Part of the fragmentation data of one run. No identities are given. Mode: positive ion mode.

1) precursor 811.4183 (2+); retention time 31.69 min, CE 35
666.215 101
680.244 397
680.962 108
723.042 117
728.172 50
736.927 999
737.904 103
788.326 150
789.048 74
793.583 50
1066.478 74
1164.478 57
1165.468 138
1222.590 62

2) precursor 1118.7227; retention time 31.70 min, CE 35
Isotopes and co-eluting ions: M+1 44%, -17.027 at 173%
749.156 999
851.465 130
939.042 281
956.368 213
1042.511 154
1072.293 559
1075.819 130
1100.882 764

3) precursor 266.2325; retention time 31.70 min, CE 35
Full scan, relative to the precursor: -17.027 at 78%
165.974 148
167.032 42
174.057 48
202.026 547
205.976 999
207.035 49
223.113 31
230.022 44
237.965 824
249.025 346

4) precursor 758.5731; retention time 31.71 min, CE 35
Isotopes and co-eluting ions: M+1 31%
428.749 163
496.403 999
501.577 159
502.294 373
540.349 146
572.812 654
573.681 375
677.416 314
687.185 175
704.265 168
711.364 142
737.345 505
740.563 347
741.471 166

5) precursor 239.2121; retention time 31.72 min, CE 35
88.106 77
125.062 84
133.116 196
146.930 82
163.151 999
169.075 73
193.200 94
195.196 193
203.115 390
204.036 122
207.164 129
218.181 121
221.257 628
222.220 145

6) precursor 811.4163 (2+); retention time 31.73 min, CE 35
666.217 133
680.387 660
722.840 142
736.798 999
737.535 306
788.516 242
794.068 86
995.521 60
1066.605 61
1164.583 129
1165.578 194
1166.607 69
1221.673 61
1222.616 61

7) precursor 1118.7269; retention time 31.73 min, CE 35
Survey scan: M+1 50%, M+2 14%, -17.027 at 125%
457.362 161
695.009 665
774.418 323
828.285 656
875.580 999

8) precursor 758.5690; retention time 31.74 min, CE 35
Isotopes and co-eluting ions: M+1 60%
281.232 496
419.011 196
478.433 426
496.375 215
502.410 999
503.186 268
520.547 210
573.270 416
580.729 356
614.317 227
696.150 236
725.932 236
736.224 234
739.838 244

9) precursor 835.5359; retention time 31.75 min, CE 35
571.374 60
682.410 239
695.715 64
696.388 435
697.088 114
738.699 103
752.754 663
753.599 215
785.581 69
793.817 300
794.556 345
803.015 999
804.054 85
817.452 151

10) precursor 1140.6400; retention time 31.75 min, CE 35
1011.751 31
1054.710 39
1081.509 91
1082.563 999
1083.660 34
1112.622 34
1122.529 418

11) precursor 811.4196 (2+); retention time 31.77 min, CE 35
666.236 132
680.234 496
680.997 130
722.878 142
728.103 82
736.800 999
737.503 381
788.601 249
801.944 53
1066.526 77
1164.458 78
1165.480 173
1166.491 63
1222.557 95

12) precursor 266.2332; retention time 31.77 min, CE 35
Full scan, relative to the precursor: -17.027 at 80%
166.089 116
174.033 92
202.041 468
206.026 546
238.024 999
249.149 433

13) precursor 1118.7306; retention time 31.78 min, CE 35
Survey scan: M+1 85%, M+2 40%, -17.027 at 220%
443.282 298
775.814 707
795.558 282
976.261 999
994.941 201
1051.297 492
1082.633 536
1100.191 488

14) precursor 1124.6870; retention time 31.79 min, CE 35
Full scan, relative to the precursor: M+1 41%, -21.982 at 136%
995.624 56
1038.567 32
1066.506 999
1067.622 40
1096.556 35
1106.595 255

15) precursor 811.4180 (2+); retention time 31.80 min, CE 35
666.481 119
680.362 685
722.979 155
728.085 89
736.799 999
737.490 385
788.593 198
793.640 89
995.496 58
1066.449 65
1164.537 105
1165.582 184
1166.532 53
1222.532 120

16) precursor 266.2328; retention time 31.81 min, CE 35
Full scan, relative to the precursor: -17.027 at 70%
138.063 44
165.971 113
167.011 42
174.029 35
202.075 359
205.936 246
237.944 999
248.043 42
249.190 558
251.316 36

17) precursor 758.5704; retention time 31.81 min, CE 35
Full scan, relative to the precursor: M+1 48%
314.130 332
371.098 256
422.375 185
495.816 999
496.585 230
502.112 719
502.937 221
660.216 268
677.234 355
698.428 233
709.414 265
711.641 203
714.341 196
740.092 266

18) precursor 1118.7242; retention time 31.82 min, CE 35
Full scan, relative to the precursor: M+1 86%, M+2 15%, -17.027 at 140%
430.228 223
610.354 999
774.125 419
823.232 356
888.703 634
981.288 807
1037.382 977
1046.668 395
1060.641 391
1065.677 930
1098.405 574
1101.719 369

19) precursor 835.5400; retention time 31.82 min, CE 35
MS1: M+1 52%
682.448 229
696.231 534
696.942 126
744.026 83
752.795 789
753.662 168
793.811 210
794.537 709
802.948 999
803.918 245
808.608 86
809.632 64
816.902 142
817.748 127

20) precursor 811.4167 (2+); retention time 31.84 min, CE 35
666.378 146
680.250 439
680.978 120
722.983 167
736.844 999
737.556 264
788.511 215
793.670 79
995.445 42
1066.473 57
1164.642 96
1165.556 152
1166.563 56
1222.563 86

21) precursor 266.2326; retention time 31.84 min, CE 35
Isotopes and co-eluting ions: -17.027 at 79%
166.063 83
167.116 80
174.060 68
202.034 495
205.874 128
237.986 999
238.953 30
249.179 753
257.282 51

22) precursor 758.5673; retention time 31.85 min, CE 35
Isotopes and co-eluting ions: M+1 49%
281.083 285
341.019 173
431.520 118
433.430 112
478.411 191
496.046 134
502.454 999
562.606 123
573.261 334
573.898 159
575.498 104
586.337 208
736.672 107
740.584 573

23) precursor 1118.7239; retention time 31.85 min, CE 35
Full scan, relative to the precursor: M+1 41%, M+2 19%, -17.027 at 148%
403.287 393
610.663 977
665.172 762
898.516 382
924.455 393
926.625 674
972.150 216
977.659 216
1090.654 756
1100.649 999

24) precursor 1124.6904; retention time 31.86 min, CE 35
995.633 70
1038.667 36
1065.562 178
1066.572 999
1067.548 47
1106.611 242

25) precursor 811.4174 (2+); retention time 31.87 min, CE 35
666.321 155
680.251 495
680.994 170
723.091 170
736.798 999
737.468 324
788.542 192
794.052 91
1065.461 52
1066.424 92
1164.650 88
1165.540 182
1166.495 62
1222.492 79

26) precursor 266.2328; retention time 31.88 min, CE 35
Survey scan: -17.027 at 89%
166.083 180
167.176 72
174.081 64
194.985 50
202.075 586
206.075 54
222.904 58
230.118 47
237.975 999
249.076 995
257.750 58

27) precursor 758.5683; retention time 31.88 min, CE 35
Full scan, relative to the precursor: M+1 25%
281.239 744
496.524 327
497.320 306
502.346 701
520.127 198
532.642 251
566.317 199
573.275 999
575.557 268
578.076 198
617.532 254
637.474 154
676.266 313
712.636 245

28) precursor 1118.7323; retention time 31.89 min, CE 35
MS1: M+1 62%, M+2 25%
449.389 416
485.501 363
576.555 312
682.375 378
714.300 169
777.034 660
796.962 104
825.619 322
875.471 353
891.521 296
1058.726 220
1061.462 273
1100.766 999

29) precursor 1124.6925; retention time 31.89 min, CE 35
995.591 62
1038.614 34
1065.571 243
1066.561 999
1067.625 36
1096.671 43
1105.721 53
1106.624 245

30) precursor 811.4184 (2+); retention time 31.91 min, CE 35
666.301 137
679.792 73
680.489 462
723.034 122
728.083 54
736.381 142
737.086 999
788.337 162
788.982 76
794.199 77
1066.492 65
1164.540 86
1165.557 164
1222.481 69

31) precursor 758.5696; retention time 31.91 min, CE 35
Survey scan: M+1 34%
429.304 274
472.176 192
480.212 293
496.355 310
502.311 295
565.687 162
573.475 999
575.076 192
606.240 170
617.667 297
660.402 357
714.571 186
717.094 451
739.891 267

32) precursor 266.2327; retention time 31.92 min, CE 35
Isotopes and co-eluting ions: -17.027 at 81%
166.157 88
167.031 49
174.042 107
202.040 623
238.027 999
239.039 31
249.225 582

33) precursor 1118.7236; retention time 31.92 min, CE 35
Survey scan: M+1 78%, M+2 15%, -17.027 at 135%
480.258 999
519.754 195
614.948 156
860.626 402
894.600 63
1007.825 227
1100.525 185

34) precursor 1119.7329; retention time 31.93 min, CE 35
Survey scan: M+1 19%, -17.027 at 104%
790.600 223
829.744 226
831.062 927
840.820 450
851.527 176
917.158 476
920.974 292
936.825 279
943.487 151
984.728 134
1001.311 139
1016.312 439
1033.138 382
1101.238 999

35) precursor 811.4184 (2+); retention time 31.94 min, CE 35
666.204 106
680.262 339
680.931 169
722.960 143
728.082 63
736.916 999
788.541 176
793.602 84
995.459 42
1066.445 61
1164.497 61
1165.474 157
1166.587 49
1222.563 62

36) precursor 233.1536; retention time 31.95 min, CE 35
81.111 125
105.089 73
113.056 39
123.047 65
131.075 73
141.137 85
145.078 118
153.023 45
157.186 73
159.130 621
187.219 999
197.123 93
205.202 113
215.172 396

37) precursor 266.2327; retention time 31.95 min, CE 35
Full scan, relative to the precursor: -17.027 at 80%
138.128 44
166.098 128
166.993 76
174.077 64
202.080 514
237.958 999
249.267 634
256.752 39

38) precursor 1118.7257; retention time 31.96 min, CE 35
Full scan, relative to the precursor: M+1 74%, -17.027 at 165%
544.272 812
691.381 126
774.489 417
864.346 999
889.505 610
1082.411 547
1100.316 938

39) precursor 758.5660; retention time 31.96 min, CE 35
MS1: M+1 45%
340.969 367
465.212 285
477.322 153
478.481 290
496.308 310
501.221 135
502.141 251
508.461 138
532.310 397
573.412 999
587.154 153
698.771 235
703.434 142
740.279 393

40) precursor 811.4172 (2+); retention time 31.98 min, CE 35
666.321 109
680.222 424
680.927 161
722.796 88
723.471 48
728.069 58
736.951 999
788.344 146
788.979 53
793.648 93
1066.356 63
1164.579 75
1165.547 168
1222.481 65

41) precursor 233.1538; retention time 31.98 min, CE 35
81.107 155
95.066 458
105.109 100
119.008 102
131.128 77
133.132 88
141.087 81
145.193 235
157.146 81
159.092 999
177.205 64
197.179 121
205.141 122
215.172 493

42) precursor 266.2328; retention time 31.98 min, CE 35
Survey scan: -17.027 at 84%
166.018 73
167.080 44
174.025 65
202.038 511
223.180 37
238.059 999
248.100 39
249.064 234
257.312 37

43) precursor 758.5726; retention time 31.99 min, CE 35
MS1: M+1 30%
355.225 92
366.428 102
478.510 164
496.522 399
502.351 282
520.266 112
553.715 149
573.508 999
586.486 102
602.172 94
612.539 86
617.975 109
740.347 146
749.924 125

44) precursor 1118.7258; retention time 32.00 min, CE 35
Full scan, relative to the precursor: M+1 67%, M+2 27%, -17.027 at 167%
520.227 459
553.122 246
654.806 97
682.865 283
795.675 204
864.469 114
947.439 310
953.520 247
1099.968 999
1101.573 172

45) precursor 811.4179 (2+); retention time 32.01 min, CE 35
666.213 114
667.128 52
680.228 436
680.960 181
722.818 111
723.465 54
728.085 51
736.782 999
737.456 321
788.525 243
1066.375 90
1164.387 59
1165.445 185
1222.502 76

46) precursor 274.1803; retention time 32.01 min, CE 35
187.187 229
232.233 55
246.131 999
256.219 105

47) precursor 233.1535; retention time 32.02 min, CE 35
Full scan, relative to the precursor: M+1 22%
81.103 74
95.111 194
131.173 57
133.105 65
141.161 42
145.174 139
153.117 58
157.153 63
159.092 726
177.197 36
187.128 999
191.151 39
205.140 101
215.237 360

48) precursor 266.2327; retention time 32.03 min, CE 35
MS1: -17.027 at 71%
166.142 151
167.140 79
174.098 54
201.991 586
203.152 32
223.087 31
230.093 56
238.029 999
249.252 550
257.164 53

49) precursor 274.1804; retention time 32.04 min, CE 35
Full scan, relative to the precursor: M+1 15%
187.180 210
204.238 66
215.243 55
232.272 40
246.131 999
256.190 107

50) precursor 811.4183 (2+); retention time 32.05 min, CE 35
666.143 133
680.163 463
680.974 105
722.764 142
736.716 999
737.504 163
788.195 172
793.242 69
793.977 75
1065.455 51
1066.409 55
1164.421 107
1165.466 128
1222.528 66

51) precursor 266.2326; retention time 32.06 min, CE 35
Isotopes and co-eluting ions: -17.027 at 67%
166.181 137
167.074 36
173.963 82
195.066 39
202.079 547
222.930 47
230.734 34
238.036 999
249.143 249
257.805 48

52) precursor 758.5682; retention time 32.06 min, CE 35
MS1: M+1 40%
281.245 249
478.486 148
496.499 370
502.260 742
547.403 134
573.458 999
596.194 367
597.739 195
646.596 211
661.158 235
662.771 169
664.437 194
705.379 442
740.648 436

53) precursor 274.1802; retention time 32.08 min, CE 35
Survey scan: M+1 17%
187.212 190
204.172 45
215.209 30
232.202 35
246.188 999
256.117 89

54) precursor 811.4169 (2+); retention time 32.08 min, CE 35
666.261 191
680.391 720
723.193 174
728.576 60
736.747 999
737.432 500
788.558 221
793.710 161
802.192 66
1066.513 85
1164.550 89
1165.530 196
1166.607 66
1222.498 87

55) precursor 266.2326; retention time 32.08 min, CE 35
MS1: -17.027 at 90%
165.986 121
167.023 49
174.042 53
174.994 30
201.972 484
238.057 999
249.050 341

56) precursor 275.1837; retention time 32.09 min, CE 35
177.186 40
187.163 54
188.184 198
205.113 69
216.148 69
227.139 31
228.998 33
233.237 52
246.099 53
247.200 999
257.261 230

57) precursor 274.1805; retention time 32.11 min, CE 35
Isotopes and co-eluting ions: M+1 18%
187.208 239
215.174 48
232.252 42
246.144 999
256.252 135

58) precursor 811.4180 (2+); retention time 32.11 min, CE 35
666.445 122
680.209 505
680.994 207
722.812 139
728.184 82
736.749 999
737.418 362
788.499 245
793.612 84
802.203 52
1066.441 97
1164.514 85
1165.501 186
1222.554 65

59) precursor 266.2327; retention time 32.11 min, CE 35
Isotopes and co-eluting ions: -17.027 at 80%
166.090 124
167.177 67
174.007 86
202.061 517
223.142 32
237.935 999
249.020 757

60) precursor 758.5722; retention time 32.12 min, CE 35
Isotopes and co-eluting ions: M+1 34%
267.032 262
478.430 575
484.406 240
496.245 567
502.246 909
506.890 297
520.555 329
524.177 280
560.365 300
573.442 537
575.573 390
581.283 999
623.343 235
739.986 337

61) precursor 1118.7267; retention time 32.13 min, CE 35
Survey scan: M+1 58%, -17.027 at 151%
471.567 817
486.217 67
811.591 925
829.285 999
886.759 241
908.567 423
933.089 273
956.091 175
1059.083 262
1100.416 430

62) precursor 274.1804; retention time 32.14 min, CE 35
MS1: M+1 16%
187.132 260
204.175 62
215.230 34
232.255 36
246.145 999
256.287 105

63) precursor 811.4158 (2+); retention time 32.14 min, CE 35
666.197 135
680.232 581
681.040 171
722.802 134
728.214 96
736.792 999
737.505 368
788.395 168
789.138 75
793.544 125
1066.512 98
1164.558 85
1165.521 200
1166.628 82

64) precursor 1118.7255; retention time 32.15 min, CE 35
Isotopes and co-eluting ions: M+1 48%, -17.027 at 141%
406.238 396
518.778 164
581.397 125
794.538 330
870.570 503
986.286 408
1012.383 786
1020.437 379
1031.293 300
1037.881 999
1054.207 281
1059.665 274
1082.527 233
1100.368 522

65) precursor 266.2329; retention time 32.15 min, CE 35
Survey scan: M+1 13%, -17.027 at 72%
138.128 31
166.042 114
167.119 79
174.024 78
202.081 631
223.058 38
238.067 999
249.191 278

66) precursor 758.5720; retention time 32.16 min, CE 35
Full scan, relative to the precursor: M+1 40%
281.249 104
419.207 104
478.337 345
496.441 590
502.338 256
564.831 219
566.267 91
573.556 999
575.337 317
582.776 98
586.844 92
653.103 115
681.306 107
715.364 131

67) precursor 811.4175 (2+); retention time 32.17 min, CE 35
666.249 126
667.036 70
680.215 547
681.026 148
722.777 113
728.135 62
736.794 999
737.461 364
788.682 216
794.050 79
1066.461 71
1164.495 85
1165.475 201
1222.451 74

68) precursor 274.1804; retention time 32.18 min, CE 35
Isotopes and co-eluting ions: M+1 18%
187.184 244
204.262 84
205.234 37
215.150 30
232.201 52
246.268 999
256.263 100

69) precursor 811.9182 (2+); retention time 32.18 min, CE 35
666.657 121
680.116 278
680.954 541
723.503 189
728.525 106
736.867 754
737.539 999
788.953 281
794.487 121
802.639 85
1067.486 77
1165.496 164
1166.450 206
1223.575 108

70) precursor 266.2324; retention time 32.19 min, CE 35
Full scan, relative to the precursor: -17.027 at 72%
166.036 92
167.038 97
174.068 79
201.979 560
202.986 39
221.142 31
237.984 999
249.204 233

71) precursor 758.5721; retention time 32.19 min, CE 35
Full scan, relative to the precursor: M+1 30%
339.271 108
429.503 122
496.589 110
502.382 176
530.445 106
537.727 99
559.184 101
573.364 999
617.462 227
623.206 107
654.165 216
683.122 107
733.400 290
740.500 548

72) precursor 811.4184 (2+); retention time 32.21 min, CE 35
666.153 101
666.838 57
680.193 452
680.999 167
722.723 100
728.051 58
736.773 999
737.471 288
788.499 218
793.632 114
1066.419 67
1164.463 62
1165.520 176
1166.586 60

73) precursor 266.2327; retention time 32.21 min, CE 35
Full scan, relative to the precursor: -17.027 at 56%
138.057 41
166.050 121
167.216 42
174.152 55
201.986 433
238.011 999
248.232 34
249.077 162

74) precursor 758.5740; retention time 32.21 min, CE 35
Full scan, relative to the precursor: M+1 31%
280.897 281
429.401 132
478.463 438
490.372 196
496.408 318
502.349 447
573.520 999
589.166 137
630.513 207
646.060 176
723.665 156
736.684 320
740.463 488
744.593 147

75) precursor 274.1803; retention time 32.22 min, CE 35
153.090 34
187.225 304
210.146 44
246.213 999
256.195 192

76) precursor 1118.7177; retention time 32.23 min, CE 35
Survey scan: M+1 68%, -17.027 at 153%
502.066 428
661.035 286
681.092 632
804.602 999
845.163 627
882.327 205
943.694 387
981.081 371
1058.707 564

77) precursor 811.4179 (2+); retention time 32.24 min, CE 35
666.248 109
666.952 47
680.407 583
681.526 46
722.943 161
736.792 999
737.484 317
788.515 272
793.688 90
1066.401 75
1164.488 92
1165.519 161
1166.584 70
1222.586 81

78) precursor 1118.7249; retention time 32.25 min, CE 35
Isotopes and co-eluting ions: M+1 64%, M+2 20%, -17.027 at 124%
501.150 240
576.319 257
582.744 488
632.156 162
953.310 116
956.476 571
974.472 999
1007.744 188
1064.110 490
1068.018 753
1101.677 287

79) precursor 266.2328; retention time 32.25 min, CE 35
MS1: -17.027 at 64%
166.116 127
167.078 105
174.108 81
201.996 609
238.010 999
248.235 45
249.160 176

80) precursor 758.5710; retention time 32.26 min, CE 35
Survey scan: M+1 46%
237.163 392
281.215 999
478.432 353
487.140 294
496.392 444
502.355 749
547.435 392
573.293 874
578.163 275
584.391 271
617.158 523
645.839 268
650.201 270
654.346 458

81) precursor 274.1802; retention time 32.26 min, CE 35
168.174 43
175.194 48
187.207 207
190.187 30
204.230 86
210.235 48
225.928 48
232.109 61
232.857 70
246.214 999
256.167 143
260.267 33

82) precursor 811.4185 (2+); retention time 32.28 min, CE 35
666.242 130
679.878 114
680.569 479
722.988 116
728.305 47
736.447 174
737.077 999
788.438 202
793.684 88
1066.446 79
1164.554 75
1165.487 152
1166.509 52
1222.497 58

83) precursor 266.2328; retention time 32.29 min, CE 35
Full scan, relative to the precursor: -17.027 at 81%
165.977 99
167.069 84
174.053 38
195.130 39
201.981 561
222.945 76
238.024 999
238.938 37
248.092 30
249.089 211

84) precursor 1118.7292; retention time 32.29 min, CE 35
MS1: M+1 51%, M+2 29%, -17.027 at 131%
384.106 707
559.417 720
613.156 171
661.266 768
938.341 122
1077.191 703
1086.615 527
1100.719 999

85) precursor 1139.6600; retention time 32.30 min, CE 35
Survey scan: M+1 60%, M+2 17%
1010.464 38
1053.651 32
1081.473 999
1082.590 53
1121.570 354

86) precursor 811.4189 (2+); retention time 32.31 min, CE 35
666.216 118
680.289 562
681.114 127
722.984 181
736.522 260
737.142 999
788.477 220
793.692 134
1065.451 64
1066.424 65
1164.581 78
1165.542 210
1166.636 59
1222.565 101

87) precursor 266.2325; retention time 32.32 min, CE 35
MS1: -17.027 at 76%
138.037 37
166.077 143
167.162 84
174.112 108
202.041 509
203.054 39
206.059 30
222.850 74
238.048 999
249.216 469

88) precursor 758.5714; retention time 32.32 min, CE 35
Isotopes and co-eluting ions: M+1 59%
280.966 278
362.146 469
383.286 293
422.313 173
497.216 307
502.335 999
502.952 243
519.681 453
524.181 192
573.237 270
602.486 240
659.677 171
722.366 434
740.460 167

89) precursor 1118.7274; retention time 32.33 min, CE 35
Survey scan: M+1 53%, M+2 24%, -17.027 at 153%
665.682 119
694.475 999
907.448 149
956.329 517

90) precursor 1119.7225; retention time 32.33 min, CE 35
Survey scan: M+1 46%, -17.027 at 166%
577.048 282
665.161 239
682.629 224
735.524 515
900.419 378
917.516 550
957.583 999
975.461 281
989.580 499
991.412 656
1013.944 292
1021.188 492
1061.207 495
1101.472 929

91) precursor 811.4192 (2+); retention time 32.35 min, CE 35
666.151 68
666.932 44
680.227 394
680.991 112
722.869 94
736.918 999
737.918 47
788.351 155
788.968 96
793.754 83
1066.423 63
1164.504 81
1165.488 148
1222.520 55

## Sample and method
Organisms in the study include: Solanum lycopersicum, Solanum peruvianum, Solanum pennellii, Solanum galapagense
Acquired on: LTQ-FT (Thermo Fisher Scientific)
Run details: cultivar: LA1777; organism: Solanum habrochaites; tissue: fruit
Study: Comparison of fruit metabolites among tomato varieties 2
